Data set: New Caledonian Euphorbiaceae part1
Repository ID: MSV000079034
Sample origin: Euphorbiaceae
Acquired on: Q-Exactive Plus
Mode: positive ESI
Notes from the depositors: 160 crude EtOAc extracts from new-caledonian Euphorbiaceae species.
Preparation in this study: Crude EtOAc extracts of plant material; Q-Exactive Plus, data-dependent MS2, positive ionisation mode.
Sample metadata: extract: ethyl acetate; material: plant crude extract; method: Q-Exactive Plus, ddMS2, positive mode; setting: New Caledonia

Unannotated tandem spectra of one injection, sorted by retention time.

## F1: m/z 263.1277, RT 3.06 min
53.0392	12
55.0185	12
81.0340	29
143.0854	29
171.0802	53
175.0752	100
177.0908	14
195.0799	16
203.0697	36
203.1060	24
217.1224	19
227.1056	13
245.1169	20
263.1277	16

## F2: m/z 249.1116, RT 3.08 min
68.9977	14
105.0337	16
107.0858	7
119.0854	9
147.0438	100
148.0471	8
161.0959	12
173.0957	9
175.1116	16
176.1188	12
203.1428	7
226.9542	10
231.1378	7
249.1105	7

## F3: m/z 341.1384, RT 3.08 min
114.0913	45
137.0595	100
151.0386	30
175.0747	25
187.0752	40
189.0905	24
231.0799	20
239.0703	31
263.1045	29
270.0889	37
271.0947	44
276.0771	22
283.0967	20
291.1007	75

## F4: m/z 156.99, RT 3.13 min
53.9397	7
63.9466	4
74.9380	20
78.9974	10
92.9483	7
97.0078	28
106.9921	66
110.0714	5
113.9637	4
115.9641	73
125.0024	100
126.9554	9
133.9500	4
133.9743	17

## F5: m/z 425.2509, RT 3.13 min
52.0052	4
95.9948	4
114.0913	32
425.2503	100

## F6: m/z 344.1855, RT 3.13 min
105.0339	10
114.0916	7
121.1010	3
161.0591	2
176.0701	52
188.0701	20
202.0860	3
266.1166	10
298.1800	5
308.1629	31
309.1684	3
326.1744	100
327.1781	13
344.1849	49

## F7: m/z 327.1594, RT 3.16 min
57.0339	5
67.0546	10
95.0857	16
103.0543	4
105.0339	19
121.0642	5
131.0494	21
133.0646	43
135.0803	18
137.0595	100
138.0629	4
145.0642	9
151.0751	13
163.0750	59

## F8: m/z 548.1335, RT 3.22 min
68.0572	44
114.0916	85
135.0956	44
239.0640	43
423.2643	41
548.1328	100

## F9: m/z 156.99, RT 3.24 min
53.9397	7
72.9376	5
74.9380	25
78.9974	12
92.9484	10
97.0078	29
106.9921	69
110.0714	4
113.9637	4
115.9641	86
125.0024	100
126.9552	9
133.9500	6
133.9744	19

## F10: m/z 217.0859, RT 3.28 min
129.0697	39
131.0853	25
141.0699	20
155.0700	5
157.0109	23
157.0646	61
159.0803	23
159.1166	12
161.1328	9
169.0644	21
187.0750	100
188.0781	10
199.0750	42
217.0854	59

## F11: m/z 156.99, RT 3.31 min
53.9397	7
72.9376	5
74.9380	28
78.9974	11
92.9483	10
97.0078	31
106.9921	64
110.0713	6
113.9637	5
115.9641	100
125.0024	99
126.9554	10
133.9501	5
133.9744	22

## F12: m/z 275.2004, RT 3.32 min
55.0549	29
67.0548	24
69.0703	24
81.0703	37
91.0545	42
93.0702	27
95.0858	35
105.0701	77
107.0857	41
119.0856	67
133.1011	99
145.1008	30
147.1165	83
275.2000	100

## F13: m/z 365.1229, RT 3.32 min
55.0548	4
67.0548	6
85.0652	8
174.0311	2
203.0336	5
219.0293	2
230.0208	4
231.0287	5
233.0443	14
245.0462	4
248.0311	52
249.0350	2
263.0545	100
264.0580	8

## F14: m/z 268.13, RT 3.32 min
64.0515	25
74.0967	13
135.0801	56
148.0517	28
163.0748	18
175.0387	87
176.0422	11
192.0413	47
207.0649	93
208.0683	16
217.0857	100
218.0891	15
235.0964	12
245.0463	34

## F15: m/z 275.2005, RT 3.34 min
55.0549	22
67.0548	25
79.0546	28
81.0703	38
91.0545	45
93.0701	36
95.0858	31
105.0701	73
107.0857	40
119.0855	64
133.1011	100
145.1010	29
147.1166	53
275.2000	67

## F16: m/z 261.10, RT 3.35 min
199.0625	2
216.0654	14
217.0684	5
227.0574	100
228.0609	32
229.0630	3
230.0439	3
244.0603	4
245.0680	65
246.0713	24
247.0736	2

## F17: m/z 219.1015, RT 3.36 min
129.0697	19
131.0855	29
134.9562	8
141.0694	19
157.0647	18
159.0802	31
169.0642	18
174.0674	48
175.0747	14
186.0678	12
189.0909	100
190.0934	12
201.0909	44
219.1011	48

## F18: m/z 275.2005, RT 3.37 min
67.0548	28
81.0703	42
91.0546	40
93.0702	37
95.0858	26
105.0701	71
107.0858	38
119.0856	65
121.1011	23
131.0854	27
133.1011	100
145.1009	30
147.1167	54
275.2003	80

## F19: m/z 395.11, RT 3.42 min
96.0811	3
98.0966	100
99.1000	3
182.1536	17
311.1167	54
312.1197	3
395.1093	14

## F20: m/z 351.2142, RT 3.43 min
60.0449	6
67.0548	6
69.0704	7
81.0702	10
93.0699	5
95.0858	8
107.0860	5
114.0917	5
117.0698	9
119.0857	7
133.1017	6
135.0807	4
195.0987	9
351.2144	100

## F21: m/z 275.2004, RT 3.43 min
67.0548	28
69.0704	31
81.0703	40
91.0546	49
93.0702	42
95.0858	36
105.0700	76
107.0857	33
119.0855	81
133.1012	91
145.1010	30
147.1167	77
159.1168	27
275.2002	100

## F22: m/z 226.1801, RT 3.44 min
55.0549	23
57.0706	21
67.0548	23
69.0704	35
81.0704	61
83.0860	74
93.0702	24
95.0858	62
97.1015	48
107.0857	46
121.1012	39
163.1479	59
180.1744	100
226.1802	32

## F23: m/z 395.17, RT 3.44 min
64.9754	4
98.0967	100
99.1001	4
182.1537	17
311.1170	58
312.1190	5

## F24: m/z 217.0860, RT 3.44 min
129.0699	41
131.0855	26
141.0697	22
157.0111	8
157.0648	50
157.1011	5
159.0804	25
169.0648	17
173.0596	9
187.0753	100
188.0787	10
189.0910	6
199.0754	36
217.0860	53

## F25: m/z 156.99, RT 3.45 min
53.9398	6
72.9376	5
74.9381	26
78.9975	9
92.9485	10
97.0079	29
106.9922	67
110.0715	5
113.9638	4
115.9642	85
125.0026	100
126.9555	9
133.9501	4
133.9746	20

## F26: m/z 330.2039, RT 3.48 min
64.9100	9
64.9137	24
162.0546	41
174.0550	9
189.1120	32
252.1008	9
281.0446	7
294.1480	82
298.0470	27
301.0323	8
312.1594	92
315.0493	23
316.0578	29
330.2033	100

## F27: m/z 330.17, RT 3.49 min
121.1013	5
162.0546	36
174.0546	18
188.0701	9
189.1123	8
202.0858	9
252.1014	20
254.1168	8
294.1482	100
295.1516	12
312.1588	92
313.1628	12
316.0566	8
330.1684	8

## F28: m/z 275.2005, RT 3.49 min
67.0547	37
69.0705	32
81.0703	58
91.0546	49
93.0699	43
95.0858	37
105.0701	92
107.0855	32
119.0854	88
131.0854	33
133.1011	96
145.1008	35
147.1165	92
275.2000	100

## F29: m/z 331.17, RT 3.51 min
121.1014	7
162.0547	44
163.0579	6
174.0544	21
188.0706	11
202.0858	9
252.1014	21
253.1051	7
254.1174	10
294.1482	100
295.1518	38
312.1588	96
313.1620	37
316.0565	13

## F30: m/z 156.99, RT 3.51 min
53.9397	5
72.9375	4
74.9380	29
78.9974	11
92.9484	9
97.0078	27
106.9921	64
110.0713	6
113.9637	5
115.9641	90
125.0024	100
126.9553	9
133.9499	4
133.9744	21

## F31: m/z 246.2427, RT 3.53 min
53.0392	3
57.0704	3
70.0655	4
81.0338	1
88.0760	10
102.0916	3
106.0863	11
145.1006	3
159.0801	1
173.0957	4
173.1336	1
175.0755	1
228.2317	12
246.2423	100

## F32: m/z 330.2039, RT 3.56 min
95.0857	3
97.0883	3
122.0578	2
162.0548	6
164.0815	3
174.0548	3
189.1123	32
205.7815	3
238.0203	3
288.7433	3
294.1481	29
312.1585	13
313.1634	3
330.2035	100

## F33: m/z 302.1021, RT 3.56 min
241.0733	4
269.0680	30
270.0721	3
286.0712	3
287.0783	98
288.0816	11
302.1018	100

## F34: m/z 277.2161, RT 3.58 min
67.0548	63
79.0547	55
81.0703	65
91.0545	31
93.0702	100
95.0858	53
107.0857	65
109.1012	31
121.1012	52
133.1010	36
135.1168	51
147.1166	30
149.1322	31
277.2156	79

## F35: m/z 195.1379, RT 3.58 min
67.0548	54
79.0548	34
81.0703	100
91.0546	42
93.0702	71
95.0859	46
107.0858	49
133.1012	52
135.0805	27
135.1167	64
149.1325	28
159.1168	26
177.0907	26
195.1372	28

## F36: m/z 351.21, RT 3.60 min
55.0548	9
67.0548	4
81.0704	16
83.0862	8
95.0857	6
121.1011	6
190.0479	4
223.1027	4
229.0743	5
269.1062	7
269.8529	4
319.1880	7
351.2148	100

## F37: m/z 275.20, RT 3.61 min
67.0547	31
81.0702	53
91.0546	52
93.0702	33
95.0858	31
105.0701	86
107.0855	36
119.0856	73
121.1011	28
131.0857	28
133.1011	100
145.1013	30
147.1167	59
275.2003	88

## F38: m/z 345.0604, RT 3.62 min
285.0389	13
286.0102	3
301.0338	4
312.0264	4
313.0338	100
314.0384	14
315.0124	13
329.0289	7
330.0364	92
331.0396	10
345.0600	74

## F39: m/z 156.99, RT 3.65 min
53.9397	6
72.9376	4
74.9380	32
78.9974	10
92.9484	10
97.0079	28
106.9921	66
110.0714	6
113.9638	4
115.9641	100
125.0025	98
126.9555	8
133.9501	5
133.9745	24

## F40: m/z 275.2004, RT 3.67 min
67.0547	28
79.0546	25
81.0703	42
91.0545	41
93.0702	29
95.0857	27
105.0700	68
107.0856	32
119.0855	60
131.0852	24
133.1011	100
145.1009	29
147.1166	44
275.2000	80

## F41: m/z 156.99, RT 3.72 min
53.9397	5
72.9377	4
74.9380	29
78.9975	10
92.9484	9
97.0079	30
106.9921	63
110.0715	5
113.9637	5
115.9642	94
125.0025	100
126.9555	10
133.9501	4
133.9745	24

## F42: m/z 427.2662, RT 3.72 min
107.0856	5
114.0912	3
119.0854	4
121.0287	4
427.2669	100

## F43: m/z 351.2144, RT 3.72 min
69.0703	7
81.0703	10
91.0543	5
91.9702	4
93.0703	8
95.0859	6
109.1015	5
119.0858	5
137.0954	6
236.0056	5
315.2863	5
333.2011	5
334.8293	5
351.2142	100

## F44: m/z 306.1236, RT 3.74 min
288.1128	100
289.1172	12
306.1235	12

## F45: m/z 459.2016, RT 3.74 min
135.0439	11
139.1114	3
151.0385	2
153.0544	100
154.0574	3
163.0391	20
177.0547	8
195.0650	12
233.1171	30
234.1205	3
259.1335	6
277.1428	6
357.0959	5

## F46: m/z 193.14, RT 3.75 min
72.0449	4
100.0760	8
119.0492	100
120.0525	17
193.1416	13

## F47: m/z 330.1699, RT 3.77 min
121.1012	3
162.0547	22
174.0546	6
252.1020	3
294.1476	8
312.1590	100
313.1624	13
330.1672	3

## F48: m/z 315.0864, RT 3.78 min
243.0648	11
244.0725	4
255.0647	5
256.0728	8
257.0444	7
257.0804	9
271.0596	4
272.0675	29
285.0392	5
285.0757	5
286.0827	4
287.0909	36
300.0625	9
315.0860	100

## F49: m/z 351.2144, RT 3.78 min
53.0758	5
93.0704	8
95.0857	6
114.0912	6
119.0855	6
144.1852	5
166.9371	5
246.2869	5
319.1875	7
351.2137	100

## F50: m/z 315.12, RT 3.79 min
243.0650	31
244.0717	11
255.0646	13
256.0724	20
257.0444	19
257.0805	26
271.0599	12
272.0676	80
285.0392	14
285.0753	13
286.0825	11
287.0911	100
288.0939	13
300.0624	25

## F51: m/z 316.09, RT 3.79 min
243.0649	31
244.0712	14
255.0644	16
256.0723	22
257.0444	24
257.0795	30
272.0674	80
273.0713	24
285.0393	16
285.0755	14
287.0910	94
288.0943	35
300.0626	23
316.0896	100

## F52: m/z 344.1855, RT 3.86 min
121.1009	4
176.0704	33
188.0703	14
202.0860	6
216.1014	9
256.1326	4
266.1170	16
268.1329	8
298.1796	4
308.1641	100
309.1674	14
326.1746	90
327.1778	14
344.1846	7

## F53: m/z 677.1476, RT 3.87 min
203.9125	5
477.0781	100
478.0811	18
485.0819	18
494.5700	4
558.0728	13
571.1213	33
573.1340	7
583.1224	5
601.1247	7
617.1238	14
645.1178	8
659.1370	5
677.1473	8

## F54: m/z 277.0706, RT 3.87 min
188.0464	8
201.0182	4
216.0414	43
217.0450	12
219.0284	19
229.0129	8
233.0440	4
244.0363	11
245.0399	3
247.0235	31
248.0270	8
262.0468	100
263.0502	29
277.0703	73

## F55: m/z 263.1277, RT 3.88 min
53.0393	45
71.0497	15
79.0547	18
81.0339	100
97.0650	15
145.0645	12
147.0805	9
151.0752	15
175.1116	20
217.1222	57
218.1256	7
221.1172	8
245.1171	9
263.1275	39

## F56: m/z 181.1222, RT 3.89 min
55.0549	18
57.0706	13
83.0496	10
93.0702	16
95.0858	15
107.0858	27
111.0443	100
116.9721	12
125.0598	31
135.0804	21
135.1168	26
145.1011	20
163.1116	18
181.1222	35

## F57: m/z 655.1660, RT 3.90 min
69.0340	45
209.0442	20
393.0598	11
395.0754	18
455.0984	29
489.1226	22
499.1059	20
517.1144	22
527.0963	15
531.1273	13
549.1401	100
550.1415	18
559.1201	11
577.1293	19

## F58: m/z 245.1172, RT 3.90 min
51.0237	2
53.0393	90
54.0427	3
71.0497	7
79.0548	3
81.0340	100
82.0373	4
107.0496	3
117.0702	3
123.0807	3
145.0649	4
147.0806	2
151.0753	11
217.1223	11

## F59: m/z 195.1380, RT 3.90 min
67.0549	54
79.0548	37
81.0340	57
81.0704	100
83.0497	27
91.0547	34
93.0703	72
95.0860	56
107.0859	31
133.1013	42
135.1169	57
149.1324	31
159.1169	30
195.1376	30

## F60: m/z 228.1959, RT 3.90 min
55.0549	22
67.0548	40
69.0704	24
81.0704	49
83.0860	46
93.0701	10
95.0859	100
97.0652	8
97.1015	25
109.1014	71
119.0856	15
133.1012	13
175.1482	16
212.0650	16

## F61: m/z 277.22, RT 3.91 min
81.0704	3
93.0702	4
107.0860	3
111.0807	4
171.0437	3
188.0468	6
216.0416	43
217.0452	4
219.0287	15
229.0133	7
244.0366	10
247.0236	29
262.0471	100
263.0504	11

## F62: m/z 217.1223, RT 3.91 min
53.0028	6
71.0497	22
79.0547	9
105.0701	7
117.0701	16
119.0856	10
129.0697	7
145.0648	28
147.0803	20
151.0752	17
157.0107	7
175.1119	28
189.1273	15
217.1223	100

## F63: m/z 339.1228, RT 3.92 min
135.0440	100
137.0596	62
173.0596	19
187.0752	59
231.0801	29
237.0544	24
239.0699	23
261.0904	34
263.1064	27
268.0726	32
269.0805	58
281.0807	25
289.0858	71
291.1009	48

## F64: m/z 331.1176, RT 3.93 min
121.0649	100
122.0682	5
149.0597	5
177.0549	2
181.0493	25
257.1170	35
258.1206	3
270.0885	4
284.1047	3
285.1119	8

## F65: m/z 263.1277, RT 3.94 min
53.0393	50
71.0497	15
79.0547	17
81.0340	100
97.0652	19
107.0492	7
117.0704	7
145.0646	11
147.0801	9
151.0754	16
175.1113	20
217.1222	60
245.1169	18
263.1279	33

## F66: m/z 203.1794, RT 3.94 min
81.0703	22
84.9602	16
93.0702	15
95.0859	57
105.0701	33
107.0858	29
109.1014	45
119.0856	52
121.1012	16
133.1011	30
147.1167	54
161.1325	21
175.1481	22
203.1792	100

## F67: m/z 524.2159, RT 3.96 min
64.0263	16
64.0301	13
120.0449	2
162.0547	100
250.7881	2
264.1384	3
281.1281	2
331.1056	4
406.0337	2
464.1938	57
465.1964	12
524.2133	32

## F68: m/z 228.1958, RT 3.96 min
55.0549	19
67.0548	39
69.0704	21
81.0704	47
83.0860	38
93.0702	16
95.0859	100
97.1015	27
109.1014	63
119.0860	13
133.1013	14
159.0803	17
175.1480	25
187.0757	9

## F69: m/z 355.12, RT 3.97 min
131.0493	11
135.0440	96
137.0596	42
160.0518	100
161.0594	13
163.0390	10
177.0545	18
203.0703	24
219.0802	11
233.0965	10
247.0752	13
304.0725	11
305.0807	22
319.0961	22

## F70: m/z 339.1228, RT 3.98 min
131.0491	61
135.0439	100
137.0596	52
160.0520	31
161.0557	24
163.0752	34
175.0385	25
187.0751	33
231.0799	25
261.0899	29
263.1062	23
269.0805	23
289.0850	61
291.1012	22

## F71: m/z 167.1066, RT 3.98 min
67.0548	20
79.0547	20
81.0703	20
83.0496	9
84.9600	8
93.0702	36
107.0857	9
111.0442	36
115.9642	10
117.9596	11
121.1012	69
125.0597	20
149.0960	33
167.1065	100

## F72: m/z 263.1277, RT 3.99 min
53.0393	46
79.0547	19
81.0340	100
97.0651	14
123.0439	6
145.0650	10
147.0804	12
151.0754	12
175.1117	18
203.1067	6
217.1225	64
221.1167	10
245.1156	7
263.1278	43

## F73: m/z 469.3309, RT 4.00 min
64.9022	43
81.0704	57
93.0702	31
95.0859	100
107.0858	53
109.1013	54
121.1012	64
133.1009	39
135.1168	60
137.1322	72
147.1168	35
149.1324	57
173.1323	30
243.1015	30

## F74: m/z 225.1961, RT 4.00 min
55.0549	2
61.0402	11
64.9592	2
83.0860	14
100.1124	85
101.1155	4
143.1178	18
156.9753	2
225.1959	100

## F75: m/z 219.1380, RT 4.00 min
69.0705	7
91.0547	10
103.0546	4
105.0703	3
117.0700	100
118.0734	7
119.0858	5
131.0492	24
131.0854	10
159.0441	12
159.0802	3
163.0753	16
173.1322	9
219.1382	5

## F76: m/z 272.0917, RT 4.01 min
244.0970	1
257.0681	12
258.0715	1
272.0916	100

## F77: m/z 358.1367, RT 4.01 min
131.0491	18
132.0523	3
135.0440	40
136.0471	6
137.0596	100
138.0628	14
161.0597	8
163.0750	2
231.0804	4
261.0907	3
263.1067	3
289.0855	4

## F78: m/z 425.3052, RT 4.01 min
95.0858	73
107.0858	74
109.1014	72
121.1012	79
133.1013	64
135.1165	59
147.1167	100
159.1164	77
161.1327	48
173.1322	71
175.1476	50
187.1478	68
205.1222	49
407.2965	55

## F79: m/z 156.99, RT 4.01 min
53.9398	4
72.9376	4
74.9380	31
78.9974	10
92.9485	9
97.0079	25
102.0916	6
106.9921	53
110.0715	5
113.9639	4
115.9642	100
125.0025	84
126.9554	6
133.9745	23

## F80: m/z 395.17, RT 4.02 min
63.9029	16
98.0967	100
99.1000	2
182.1536	15
311.1169	49
312.1193	5

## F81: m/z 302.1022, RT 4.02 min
201.0911	8
202.0941	1
234.0938	1
255.1375	2
258.0753	2
269.0680	35
270.0720	2
272.0550	54
273.0587	5
273.1490	1
286.0709	7
287.0782	37
288.0834	2
302.1021	100

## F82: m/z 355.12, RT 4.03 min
131.0494	14
135.0440	95
137.0596	90
160.0516	100
161.0594	17
175.0751	14
177.0545	16
185.0591	10
203.0699	29
304.0725	11
305.0797	23
306.0875	11
308.8995	11
319.0964	20

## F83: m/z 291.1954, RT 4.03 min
55.0549	38
67.0548	38
79.0547	56
81.0703	82
93.0701	41
97.1015	36
107.0858	44
109.0650	41
117.0699	44
119.0856	100
131.0854	46
135.0803	85
145.1010	53
147.0803	72

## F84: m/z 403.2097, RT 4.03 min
73.0485	6
95.0856	7
113.9636	10
222.1551	7
281.0065	7
291.9680	6
311.9613	7
345.1682	10
355.3942	6
378.7947	6
403.2075	100

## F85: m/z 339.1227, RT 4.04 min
131.0491	100
135.0439	29
137.0597	44
147.0443	8
161.0596	69
163.0753	10
231.0801	16
259.0750	10
261.0907	22
263.1055	17
289.0855	34
291.1022	19
321.1115	22
339.1218	10

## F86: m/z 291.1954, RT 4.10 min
57.0342	100
67.0548	46
79.0548	34
81.0704	44
91.0546	50
93.0702	38
105.0703	33
107.0856	29
109.0650	53
117.0700	43
119.0856	36
131.0855	43
135.0803	72
145.1010	41

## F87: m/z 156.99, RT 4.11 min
53.9398	4
72.9377	4
74.9381	30
78.9975	8
92.9485	11
97.0079	24
102.0917	4
106.9922	53
110.0713	3
113.9639	4
115.9642	100
125.0026	80
126.9554	8
133.9745	22

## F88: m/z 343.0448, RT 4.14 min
200.0703	4
240.2318	20
285.0388	16
298.0095	3
299.0174	4
310.0097	3
312.0259	6
312.9977	7
313.0332	58
314.0361	6
327.0138	8
328.0208	94
329.0247	9
343.0443	100

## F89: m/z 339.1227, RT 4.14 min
135.0439	100
137.0595	56
173.0597	20
187.0750	53
231.0799	33
237.0542	24
261.0909	34
263.1064	32
268.0726	28
269.0802	61
281.0811	25
289.0855	64
291.1006	43
321.1117	19

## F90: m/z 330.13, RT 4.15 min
300.0863	100
301.0900	10
315.1097	11
330.1330	9

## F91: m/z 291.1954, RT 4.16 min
55.0549	47
67.0548	46
79.0547	53
81.0703	72
91.0545	48
97.1016	49
117.0701	44
119.0856	100
125.0960	39
131.0856	41
135.0803	39
145.1011	62
147.0802	95
273.1848	39
